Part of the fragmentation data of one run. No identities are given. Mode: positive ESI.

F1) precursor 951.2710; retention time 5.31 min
[315.8837,0.10]
[341.1044,0.07]
[392.4498,0.06]
[408.4920,0.07]
[435.8502,0.08]
[437.1897,1.00]
[438.1972,0.28]
[493.1516,0.07]
[537.3915,0.09]
[743.6752,0.07]

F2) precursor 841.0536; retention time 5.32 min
[135.0004,0.30]
[264.1587,0.30]
[437.1879,1.00]
[438.1981,0.31]
[443.0011,0.31]
[455.1518,0.31]
[456.1460,0.29]
[457.8563,0.36]
[474.8109,0.31]
[570.1611,0.30]

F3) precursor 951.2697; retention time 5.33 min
[163.7956,0.05]
[207.0885,0.05]
[241.0045,0.05]
[271.9232,0.05]
[371.8811,0.05]
[426.2923,0.05]
[437.1933,1.00]
[438.1930,0.25]
[439.1966,0.16]
[599.7180,0.05]

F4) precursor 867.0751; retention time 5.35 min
[102.0657,0.02]
[109.9642,0.03]
[244.1602,0.02]
[437.1895,0.03]
[438.1967,0.03]
[448.9905,0.02]
[453.1677,1.00]
[453.8661,0.03]
[454.1718,0.23]
[455.1700,0.15]

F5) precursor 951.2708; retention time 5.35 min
[270.9727,0.07]
[367.1525,0.07]
[391.2167,0.06]
[405.8293,0.07]
[437.1939,1.00]
[437.2491,0.06]
[438.1931,0.23]
[439.2062,0.10]
[494.1995,0.06]
[654.0719,0.07]

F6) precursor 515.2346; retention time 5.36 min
[115.0174,0.49]
[143.0133,1.00]
[181.0679,0.54]
[259.1109,0.49]
[261.0206,0.48]
[289.0542,0.52]
[294.0429,0.48]
[330.2167,0.47]
[382.0749,0.59]
[389.1880,0.52]

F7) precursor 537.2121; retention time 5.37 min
[135.0047,0.73]
[156.1064,0.73]
[219.1511,0.73]
[221.9561,1.00]
[257.9046,0.78]
[310.7791,0.80]
[327.1099,0.85]
[329.1291,0.75]
[337.1170,0.77]
[338.8916,0.70]

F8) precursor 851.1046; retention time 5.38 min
[211.1149,0.34]
[225.0954,0.41]
[246.8891,0.33]
[437.1943,1.00]
[438.1957,0.85]
[510.0899,0.38]
[512.7950,0.42]
[538.3859,0.35]
[565.7687,0.32]
[821.3120,0.43]

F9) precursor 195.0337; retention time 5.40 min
[95.0511,1.00]
[96.0584,0.35]
[101.9492,0.22]
[121.0272,0.87]
[136.0378,0.28]
[149.0604,0.32]
[155.9399,0.22]
[184.8151,0.03]

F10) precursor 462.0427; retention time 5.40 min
[273.1040,0.20]
[275.0798,0.19]
[287.0783,0.35]
[302.1046,1.00]
[303.0779,0.28]
[303.1056,0.39]
[333.1228,0.34]
[334.1255,0.21]
[351.1385,0.44]
[360.1277,0.20]

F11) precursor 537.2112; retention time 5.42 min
[167.0852,0.76]
[217.0936,1.00]
[218.8655,0.91]
[259.0086,0.83]
[267.1237,0.75]
[277.1702,0.80]
[288.1550,0.98]
[329.1076,0.76]
[374.8619,0.98]
[390.9966,0.73]

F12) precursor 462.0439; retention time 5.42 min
[243.1104,0.30]
[273.0976,0.23]
[274.1104,0.31]
[287.0766,0.40]
[301.0956,0.23]
[302.1032,1.00]
[303.1087,0.42]
[333.1224,0.57]
[334.1229,0.38]
[351.1328,0.69]

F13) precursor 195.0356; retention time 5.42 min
[95.0511,0.88]
[121.0292,1.00]
[139.0465,0.36]
[145.9165,0.37]
[149.0569,0.68]
[156.9681,0.31]
[167.0724,0.25]
[169.0772,0.20]
[181.0777,0.26]

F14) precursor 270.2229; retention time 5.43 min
[103.0555,0.36]
[124.0151,0.74]
[127.1599,0.37]
[152.0143,0.47]
[152.9373,0.40]
[158.0547,0.46]
[158.1958,0.36]
[158.2004,0.48]
[167.0398,1.00]
[169.0772,0.41]

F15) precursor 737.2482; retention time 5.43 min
[130.0556,1.00]
[135.0068,0.69]
[255.2014,0.72]
[354.8932,0.66]
[361.2390,0.71]
[437.1895,0.72]
[451.8759,0.72]
[572.1255,0.64]
[576.7382,0.66]
[644.0734,0.66]

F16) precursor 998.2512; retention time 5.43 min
[143.1362,0.24]
[278.9790,0.25]
[413.4753,0.27]
[484.1796,1.00]
[485.1804,0.57]
[589.9233,0.25]
[709.2670,0.27]
[761.8165,0.26]
[763.3334,0.27]
[874.6489,0.27]

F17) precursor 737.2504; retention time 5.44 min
[133.9773,0.45]
[226.9535,1.00]
[342.0426,0.63]
[343.2141,0.47]
[344.1993,0.49]
[400.9170,0.50]
[403.6994,0.50]
[537.3844,0.53]
[538.7324,0.52]
[686.9604,0.55]

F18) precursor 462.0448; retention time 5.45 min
[161.0184,0.45]
[189.0327,0.43]
[300.1045,0.38]
[301.0983,0.37]
[302.1035,0.50]
[303.0770,1.00]
[318.0986,0.92]
[333.1263,0.64]
[379.1436,0.43]
[401.8820,0.40]

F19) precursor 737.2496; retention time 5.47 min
[178.0115,0.78]
[206.9280,0.84]
[273.1715,1.00]
[303.2288,0.80]
[352.0562,0.80]
[376.9140,0.73]
[403.8146,0.73]
[482.9854,0.87]
[671.8167,0.82]
[724.2808,0.78]

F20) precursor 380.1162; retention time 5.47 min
[111.0814,0.59]
[203.1065,0.97]
[205.0764,0.59]
[223.0126,0.80]
[224.0868,0.51]
[256.0887,0.69]
[275.1587,0.57]
[284.9269,0.61]
[296.8614,1.00]
[319.1780,0.49]

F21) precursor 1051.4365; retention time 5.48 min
[261.1103,0.16]
[504.3516,0.15]
[537.3922,1.00]
[538.4023,0.27]
[793.2075,0.14]
[800.7195,0.17]
[806.7456,0.17]
[821.8355,0.15]
[881.8961,0.14]
[963.2876,0.15]

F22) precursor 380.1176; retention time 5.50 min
[130.9832,0.79]
[134.9996,0.88]
[155.0463,0.85]
[159.1196,0.65]
[185.1452,0.92]
[187.1083,0.88]
[209.1471,1.00]
[219.8940,0.48]
[240.0446,0.52]
[259.0819,0.83]

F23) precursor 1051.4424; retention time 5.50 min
[292.1245,0.17]
[537.3947,1.00]
[538.3885,0.44]
[538.4243,0.35]
[539.4203,0.24]
[541.4330,0.16]
[576.7661,0.18]
[743.6597,0.20]
[807.0006,0.19]
[843.9147,0.17]

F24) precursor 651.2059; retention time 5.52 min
[170.0826,0.83]
[221.1413,0.72]
[308.9290,0.72]
[324.0753,1.00]
[391.9097,0.71]
[424.8348,0.84]
[467.3119,0.72]
[491.9631,0.86]
[582.5498,0.71]
[646.0845,0.78]

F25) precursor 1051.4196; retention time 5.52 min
[158.9590,0.17]
[241.1745,0.16]
[374.1104,0.19]
[425.2082,0.16]
[437.2185,0.17]
[437.3846,0.15]
[537.3969,1.00]
[538.3881,0.47]
[539.3874,0.23]
[702.7562,0.17]

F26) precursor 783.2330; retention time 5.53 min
[329.2083,0.63]
[343.1363,0.85]
[343.2580,0.73]
[344.1251,0.77]
[393.3175,0.67]
[538.3670,1.00]
[555.4623,0.63]
[580.7930,0.81]
[635.0580,0.63]
[675.6298,0.71]

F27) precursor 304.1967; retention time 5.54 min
[105.0736,0.49]
[109.1038,0.52]
[121.1021,0.51]
[134.9441,0.45]
[155.8080,0.45]
[165.0306,0.52]
[179.1046,0.45]
[191.1013,0.62]
[205.9015,0.52]
[212.2388,1.00]

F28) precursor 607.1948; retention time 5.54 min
[134.9996,0.66]
[168.0872,0.86]
[193.1151,0.69]
[302.1728,0.70]
[362.8934,0.73]
[373.8370,1.00]
[384.3421,0.73]
[398.8468,0.67]
[488.2485,0.77]
[537.3882,0.95]

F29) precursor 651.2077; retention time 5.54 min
[97.0811,0.73]
[119.0890,0.85]
[150.0928,0.80]
[158.9640,0.73]
[230.9464,1.00]
[355.7818,0.73]
[469.1592,0.75]
[565.1223,0.75]
[632.0870,0.73]
[649.3513,0.75]

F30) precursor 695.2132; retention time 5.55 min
[107.9676,0.89]
[301.9756,0.96]
[367.2055,0.79]
[443.2059,0.94]
[497.0348,0.96]
[501.5398,0.94]
[521.2977,1.00]
[537.3974,0.85]
[579.8338,0.85]
[609.8295,0.79]

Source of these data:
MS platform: maXis
Study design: Spectral library of NIH Natural Product Library compounds, each acquired as a single pure compound at 10 µM in methanol by LC-MS/MS. There is no biological comparison; the runs serve as reference spectra.
Preparation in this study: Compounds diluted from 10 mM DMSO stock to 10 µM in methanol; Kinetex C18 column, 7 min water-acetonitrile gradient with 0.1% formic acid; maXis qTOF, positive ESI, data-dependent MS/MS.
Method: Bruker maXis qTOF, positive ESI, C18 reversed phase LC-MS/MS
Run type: standard
Material: natural product library compound MLS000517276
Dataset: NIH Natural Products Library
